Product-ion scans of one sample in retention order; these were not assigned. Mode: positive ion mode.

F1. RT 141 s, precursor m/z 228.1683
w up to 5%: [59.022	116.036	143.054]
m 5 to 20%: [57.060	60.032	71.048	128.032]
s 20 to 50%: [58.018	142.046]
vs over 50%: [57.034]

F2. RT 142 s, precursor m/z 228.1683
w up to 5%: [77.027	79.043	130.054	184.060]
m 5 to 20%: [55.041	57.060	58.038	68.038	91.044	104.035	132.026	143.054	144.029	144.052]
s 20 to 50%: [58.018	128.031	142.048]
vs over 50%: [57.035]

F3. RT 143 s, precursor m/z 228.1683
w up to 5%: [73.055	79.040	83.048	91.038	129.046	130.054	143.049	144.031	210.811	215.074]
m 5 to 20%: [57.058	77.024	118.053	129.031	132.031]
s 20 to 50%: [58.018	128.033	142.049]
vs over 50%: [57.034]

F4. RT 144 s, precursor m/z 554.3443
w up to 5%: [300.142]
m 5 to 20%: [91.041	93.056	95.072	105.055	109.087	111.062	119.072	122.051	133.087	147.099	148.102	150.077	152.091	159.100	177.150	216.086	256.154	273.151	298.161]
s 20 to 50%: [272.148]
vs over 50%: [121.050]

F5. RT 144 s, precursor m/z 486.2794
w up to 5%: [95.074	100.096	140.040	176.088	238.054]
m 5 to 20%: [94.051	105.059	119.071	121.052	122.058	133.086	138.078	152.090	222.168	283.093	288.107	289.112	293.119	310.084	346.154	468.259]
vs over 50%: [282.088]

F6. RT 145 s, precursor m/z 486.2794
w up to 5%: [144.069	160.101	178.108	206.134	208.155	208.166	244.099	397.297	442.275	468.255	469.272]
m 5 to 20%: [121.050	283.094	288.103	310.082]
vs over 50%: [282.087]

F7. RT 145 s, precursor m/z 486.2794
w up to 5%: [74.082	100.099	121.051	121.087	150.112	178.109	208.153	210.096	238.123	245.107	384.258]
m 5 to 20%: [93.058	105.056	138.075	244.102	283.094	288.104	310.085	346.145	468.259]
s 20 to 50%: [486.273]
vs over 50%: [282.090]

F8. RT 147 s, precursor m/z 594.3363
m 5 to 20%: [81.050	95.074	100.097	121.050	150.076	153.113	185.085	350.149	394.226	395.221	405.228	516.329	521.287	522.279	576.312	577.318	578.332]
s 20 to 50%: [520.292	533.328	534.340]
vs over 50%: [532.331	594.330]

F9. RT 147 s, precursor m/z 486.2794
m 5 to 20%: [55.045	71.072	81.060	82.054	99.032	100.095	105.056	121.051	129.059	152.091	159.106	172.063	173.091	176.126	180.081	208.149	296.098	310.080	468.257]
s 20 to 50%: [288.103]
vs over 50%: [282.089	486.273]

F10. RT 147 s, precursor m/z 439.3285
m 5 to 20%: [77.026	105.056	121.050	121.073	128.033	134.081	136.092	149.103	175.118	188.129	202.143	258.169	272.184	299.197	314.217	315.226	367.255	383.290	422.310]
s 20 to 50%: [148.097	162.113]
vs over 50%: [135.090]

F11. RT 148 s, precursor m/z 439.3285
m 5 to 20%: [72.070	121.055	121.076	130.052	134.087	148.099	173.105	178.109	189.131	202.148	255.106	259.166	272.120]
s 20 to 50%: [86.083	93.056	105.056	150.078	162.113	258.170	299.197	315.225]
vs over 50%: [135.091]

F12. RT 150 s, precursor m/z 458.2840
s 20 to 50%: [57.021	57.058	58.054	69.060	81.057	93.056	118.015	121.036	122.084	123.107	140.092	172.058	179.143	183.065	185.082	187.056	197.160	216.009	222.171	396.275]
vs over 50%: [105.057	196.154]

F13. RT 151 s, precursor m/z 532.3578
w up to 5%: [149.082	173.078	188.135	205.101	229.085	299.205	346.215	459.310	515.353]
m 5 to 20%: [84.067	105.056	122.042	220.157	237.183	460.311	468.292	469.298	472.354	514.329]
s 20 to 50%: [458.309	471.352]
vs over 50%: [470.349]

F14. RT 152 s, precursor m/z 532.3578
w up to 5%: [452.333	472.355	515.338]
m 5 to 20%: [346.223	459.310	514.341]
s 20 to 50%: [458.314	471.353]
vs over 50%: [470.351	532.352]

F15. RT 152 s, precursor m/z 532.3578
w up to 5%: [231.109	347.187	360.212	459.281	486.307]
m 5 to 20%: [346.185	458.276	472.322	514.306]
vs over 50%: [470.318	471.320]

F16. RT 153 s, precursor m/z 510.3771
m 5 to 20%: [55.044	133.093]
s 20 to 50%: [67.043	96.032	107.073	109.089	110.048	121.089	123.104	135.102	138.079	166.109	180.123	206.139	208.156	222.173	234.172]
vs over 50%: [81.059	93.059	95.073	111.068	152.094]

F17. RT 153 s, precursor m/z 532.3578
m 5 to 20%: [84.074	162.115	166.105	197.082	223.012	231.148	274.162	286.177	347.217	385.262	398.256	422.273	459.311	459.337	496.303	514.337	515.340]
s 20 to 50%: [346.221	458.314]
vs over 50%: [470.351	471.354	532.351]

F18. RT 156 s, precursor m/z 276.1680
w up to 5%: [70.054	71.053	95.069	124.057	128.035	130.046	233.090]
m 5 to 20%: [58.017	77.029	79.040	106.062	143.054]
vs over 50%: [57.033	105.057	142.046]

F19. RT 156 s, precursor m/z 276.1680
w up to 5%: [77.028	78.035	93.056	103.039	110.050	131.071	132.067]
m 5 to 20%: [58.020	58.040	79.046	80.037	81.056	84.046	90.020	91.042	106.064	130.051	143.051	150.079]
vs over 50%: [57.036	105.059	142.048]

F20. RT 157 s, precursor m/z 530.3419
m 5 to 20%: [58.058	84.070	93.059	95.076	105.026	105.055	111.068	124.065	147.104	185.063	194.176	203.159	286.163	344.214	391.237	470.343	512.327]
s 20 to 50%: [86.084	121.050	456.296]
vs over 50%: [468.336	469.337]

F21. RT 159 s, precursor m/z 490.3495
m 5 to 20%: [69.058	79.043	84.068	93.059	95.074	107.075	110.092	123.067	137.082	147.105	149.082	153.095	159.103	161.120	178.111	180.123	236.152]
s 20 to 50%: [81.059	109.089	152.095	209.159]
vs over 50%: [208.157]

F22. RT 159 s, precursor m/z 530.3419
w up to 5%: [93.054	208.159	213.126	257.166	294.177	307.156	310.151	470.335	486.334	514.336]
m 5 to 20%: [121.054	151.106	194.175	286.170	344.210	457.299	469.288	494.333	512.318]
s 20 to 50%: [456.293	469.339]
vs over 50%: [468.335]

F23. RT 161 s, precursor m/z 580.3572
w up to 5%: [110.044	211.112	329.124	336.103	395.187	488.267	563.314]
m 5 to 20%: [394.181	502.275	506.281	507.283	520.327	562.311]
s 20 to 50%: [519.321]
vs over 50%: [518.319]

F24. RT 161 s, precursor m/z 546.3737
w up to 5%: [502.350]
m 5 to 20%: [360.200	472.297	473.294	486.341	528.330]
s 20 to 50%: [485.340]
vs over 50%: [484.335]

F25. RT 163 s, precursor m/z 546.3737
w up to 5%: [361.195	473.293	502.336]
m 5 to 20%: [360.199	486.335	528.326]
s 20 to 50%: [472.295]
vs over 50%: [484.334	485.337]

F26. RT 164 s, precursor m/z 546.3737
w up to 5%: [114.095	246.162	328.143	361.241	442.322	466.352	491.259	500.363	500.385	501.362	502.370]
m 5 to 20%: [72.077	266.888	360.240	410.217	473.335	486.367	528.351]
s 20 to 50%: [472.327	485.371]
vs over 50%: [484.367	546.366]

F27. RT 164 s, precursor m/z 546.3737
w up to 5%: [74.049	105.054	114.078	148.023	163.135	193.130	314.095	342.215	410.209	487.384	503.381]
m 5 to 20%: [188.090	301.155	360.232	472.332	473.334	486.363	502.367	528.350	529.356]
s 20 to 50%: [485.372]
vs over 50%: [484.363]

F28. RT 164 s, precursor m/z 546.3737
m 5 to 20%: [69.026	113.081	137.052	155.054	171.107	177.119	200.102	202.090	254.099	270.134	272.088	313.092	360.239	361.237	472.328	472.361	473.294	486.376	528.348]
s 20 to 50%: [485.365]
vs over 50%: [484.363	546.368]

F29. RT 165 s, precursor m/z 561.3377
s 20 to 50%: [70.062	87.015	98.019	99.067	100.097	106.058	125.004	145.084	159.052	241.177	246.170	250.167	254.140	271.167	300.206	344.205	437.317	471.293	543.332]
vs over 50%: [499.335	500.327	561.337]

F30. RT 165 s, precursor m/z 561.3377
s 20 to 50%: [70.051	105.059	109.057	111.067	119.067	132.061	147.063	180.159	181.141	189.097	192.157	193.155	210.129	231.136	236.084	451.283	460.235	489.394	500.321	543.331]
vs over 50%: [499.326	561.341]

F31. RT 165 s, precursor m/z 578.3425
m 5 to 20%: [70.999	95.072	100.061	105.057	121.049	144.073	145.069	149.123	185.117	185.184	238.107	296.169	392.207	482.244	505.299	517.381	518.342	519.348	560.325]
s 20 to 50%: [504.289]
vs over 50%: [516.335	517.335]

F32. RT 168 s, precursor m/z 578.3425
w up to 5%: [279.107	300.126]
m 5 to 20%: [91.008	111.032	137.052	147.064	211.038	212.085	237.054	334.125	335.125	378.184	392.172	393.175	498.291	505.268	518.314	561.297]
s 20 to 50%: [504.270	560.291]
vs over 50%: [516.303	517.309]

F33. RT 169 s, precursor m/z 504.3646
m 5 to 20%: [67.045	69.058	71.076	91.045	96.033	107.073	109.090	111.066	121.089	133.089	147.107	154.109	167.112	175.137	194.141	223.175	278.201]
s 20 to 50%: [81.059	93.059	95.074	166.111]
vs over 50%: [222.172]

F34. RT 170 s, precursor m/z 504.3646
m 5 to 20%: [67.010	81.024	95.037	95.997	107.035	109.051	110.011	111.030	119.037	121.049	125.043	147.064	152.054	192.085	220.116	234.128	250.123	278.156]
s 20 to 50%: [93.022	166.069	223.132]
vs over 50%: [222.130]

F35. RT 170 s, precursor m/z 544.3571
w up to 5%: [109.093	144.066	296.146	360.234	472.320	527.343]
m 5 to 20%: [81.062	121.057	300.183	358.228	471.320	484.360	526.350]
s 20 to 50%: [470.315	483.358]
vs over 50%: [482.354	544.355]

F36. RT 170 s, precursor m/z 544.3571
w up to 5%: [106.053	301.185	302.204	484.363]
m 5 to 20%: [121.058	150.086	217.125	300.181	358.226	470.316	471.314	526.342	527.336]
s 20 to 50%: [483.355	544.355]
vs over 50%: [482.353]

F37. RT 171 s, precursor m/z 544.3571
w up to 5%: [121.052	175.976	190.141	191.103	249.096	318.177	359.228	372.230	500.361]
m 5 to 20%: [300.183	305.184	306.333	345.121	358.229	471.319	484.351	526.342	527.342]
s 20 to 50%: [470.317	544.353]
vs over 50%: [482.350	483.355]

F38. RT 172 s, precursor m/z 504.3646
m 5 to 20%: [55.014	67.012	79.008	95.995	105.019	107.037	109.050	149.044	152.055	175.092	192.086	194.063	234.126	250.124	251.127]
s 20 to 50%: [81.027	93.022	121.014	121.050	166.069	223.132]
vs over 50%: [222.132]

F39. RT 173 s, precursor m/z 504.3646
m 5 to 20%: [67.044	69.058	79.042	81.058	91.042	95.073	96.034	96.072	107.074	109.089	110.046	111.066	121.087	123.103	137.081	147.103	194.103	223.176]
s 20 to 50%: [93.059	152.092	166.110]
vs over 50%: [222.171]

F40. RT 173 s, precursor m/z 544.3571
w up to 5%: [95.034	119.048	130.120	147.103	244.149	464.341	530.302]
m 5 to 20%: [121.052	134.085	170.081	203.109	300.176	358.223	471.325	484.363	499.350	526.341	527.345]
s 20 to 50%: [470.313	483.353]
vs over 50%: [482.351	544.351]

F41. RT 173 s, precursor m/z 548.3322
w up to 5%: [79.041	81.052	86.084	95.071	99.082	109.085	111.067	123.108	144.026	160.060	170.087	191.051	337.125	395.225	409.213	410.212	419.286]
m 5 to 20%: [69.058	130.119	350.163	408.200]
vs over 50%: [548.324]

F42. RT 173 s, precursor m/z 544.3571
w up to 5%: [222.218	244.115	264.035	341.187	465.334	527.334]
m 5 to 20%: [70.052	109.087	130.121	165.072	237.222	269.080	300.178	358.221	413.255	464.340	471.320	484.353	526.337]
s 20 to 50%: [470.309	483.349]
vs over 50%: [482.352]

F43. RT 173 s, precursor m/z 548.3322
w up to 5%: [58.025	79.043	83.072	85.056	105.020	131.124	259.144	376.182	394.227	409.222	436.120	530.323	532.314]
m 5 to 20%: [57.058	81.061	121.054	130.121	272.190	290.196	350.160	408.200]
vs over 50%: [548.325]

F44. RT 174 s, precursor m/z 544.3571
m 5 to 20%: [70.054	97.049	105.064	121.051	215.128	240.096	300.182	358.220	359.219	408.206	428.297	470.307	471.310	484.360	499.334	500.349	526.426	527.339]
s 20 to 50%: [483.350	526.335	544.350]
vs over 50%: [482.347]

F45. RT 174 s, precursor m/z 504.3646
m 5 to 20%: [67.041	69.057	93.058	95.071	107.072	110.049	111.067	119.071	133.087	137.081	147.100	152.092	180.123	194.100	223.169	272.143]
s 20 to 50%: [81.057	109.087	121.051	121.087	166.105]
vs over 50%: [222.168]

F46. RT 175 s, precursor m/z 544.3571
m 5 to 20%: [93.021	104.019	121.014	130.080	174.074	187.065	236.070	288.088	300.139	337.113	350.115	358.183	408.166	471.278	484.323	500.326	526.308	527.318	528.288]
s 20 to 50%: [470.271	483.318]
vs over 50%: [482.315]

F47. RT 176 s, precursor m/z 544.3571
m 5 to 20%: [60.038	67.046	105.063	106.057	122.058	130.128	135.070	178.116	274.165	300.183	358.225	471.325	484.354	485.310	526.344	529.328]
s 20 to 50%: [121.058	470.313	483.359	544.354]
vs over 50%: [150.083	482.351]

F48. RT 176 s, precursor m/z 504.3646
m 5 to 20%: [101.052	109.057	148.102	151.062]
s 20 to 50%: [55.046	57.023	81.059	96.036	107.078	109.092	121.056	123.068	145.092	175.138	194.105	223.179	234.172]
vs over 50%: [93.060	95.075	121.089	166.112	222.176]

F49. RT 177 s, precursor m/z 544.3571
m 5 to 20%: [81.059	93.060	105.060	106.060	119.077	130.122	166.117	222.143	272.137	292.154	300.183	301.192	397.210	470.314	471.327	485.331	502.384	526.300]
s 20 to 50%: [483.351]
vs over 50%: [121.055	150.080	482.348]

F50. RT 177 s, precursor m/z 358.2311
m 5 to 20%: [67.045	93.061	94.067	155.055	181.074	255.076]
s 20 to 50%: [57.062	69.061	72.069	81.058	86.083	95.037	100.065	106.065	107.072	122.068	124.105	151.087	157.087	191.144]
vs over 50%: [91.043	105.060]

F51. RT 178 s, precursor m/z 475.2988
s 20 to 50%: [56.992	72.034	95.036	95.999	97.054	119.037	121.049	122.017	133.023	142.005	166.072	174.032	178.071	179.013	203.016	230.125	240.130	247.083	275.199]
vs over 50%: [81.024	105.022	182.061]

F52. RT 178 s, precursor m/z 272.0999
m 5 to 20%: [67.011	93.023	103.007	105.024	115.009	131.018	132.037	143.991	146.021	156.997	170.995	184.017]
s 20 to 50%: [117.007	118.013	127.998	129.004	144.029	155.993	167.010]
vs over 50%: [130.015	155.006	158.008]

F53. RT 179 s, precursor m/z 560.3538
s 20 to 50%: [77.029	81.062	86.087	96.078	100.103	144.070	146.016	149.115	157.086	188.094	249.099	440.307	458.329	480.309	517.371]
vs over 50%: [95.077	105.062	458.310	486.309	498.342	499.353	516.365]

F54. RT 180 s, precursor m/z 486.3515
w up to 5%: [107.076	123.069	126.071	136.101	168.092	203.115	210.097	213.058	214.145	215.130	226.140	237.082	296.164	298.117	322.191	345.147	462.218	469.332]
m 5 to 20%: [161.124	346.224	347.227]
vs over 50%: [486.348]

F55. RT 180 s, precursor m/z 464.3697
m 5 to 20%: [77.029	119.073	133.089	149.119	161.122]
s 20 to 50%: [69.059	79.043	81.059	93.058	96.034	107.074	110.054	121.090	135.104	138.079	194.141	208.156	222.173]
vs over 50%: [57.024	95.075	109.090	152.095]

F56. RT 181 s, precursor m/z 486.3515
m 5 to 20%: [71.004	105.021	130.013	143.994	147.059	176.930	217.063	235.130	236.139	248.066	308.060	317.232	328.085	329.151	347.183	362.097	418.243	453.266	471.315]
s 20 to 50%: [81.021	93.020]
vs over 50%: [346.180]

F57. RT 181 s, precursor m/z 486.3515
s 20 to 50%: [81.024	91.006	95.039	97.018	102.989	107.036	121.013	141.992	164.070	206.098	220.111	249.049	258.071	312.052	328.169	346.175	430.254]
vs over 50%: [95.996	105.019	156.028	214.094	346.200]

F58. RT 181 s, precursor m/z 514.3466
m 5 to 20%: [69.023	91.006	95.035	105.025	120.976	121.048	134.038	135.025	135.063	172.060	188.049	203.071	256.110	260.107	261.104	435.262	440.270	441.265	471.319	496.310]
s 20 to 50%: [453.308]
vs over 50%: [452.301]

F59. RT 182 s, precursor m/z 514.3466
m 5 to 20%: [57.027	81.036	105.948	123.930	131.028	171.844	192.082	208.065	222.129	231.108	236.140	250.088	260.112	279.095	440.271	441.261	454.308	496.296	497.297]
s 20 to 50%: [175.041	453.316]
vs over 50%: [452.302]

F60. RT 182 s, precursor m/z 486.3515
s 20 to 50%: [56.990	58.022	71.042	79.009	97.019	121.010	131.017	180.076	198.046	207.849	208.130	252.135	442.248]
vs over 50%: [72.045	86.049	93.021	114.039	123.026	133.050	147.065	166.069	346.191]

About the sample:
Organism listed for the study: Marine sponges, algae and tunicates
Study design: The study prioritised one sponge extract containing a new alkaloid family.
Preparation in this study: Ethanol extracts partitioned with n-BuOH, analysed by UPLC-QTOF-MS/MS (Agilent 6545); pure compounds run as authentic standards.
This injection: material: marine sponge n-BuOH extract; extract: n-BuOH partition of EtOH extract; method: UPLC-QTOF MS/MS, Agilent 6545
Title: Marine Specimens Lab
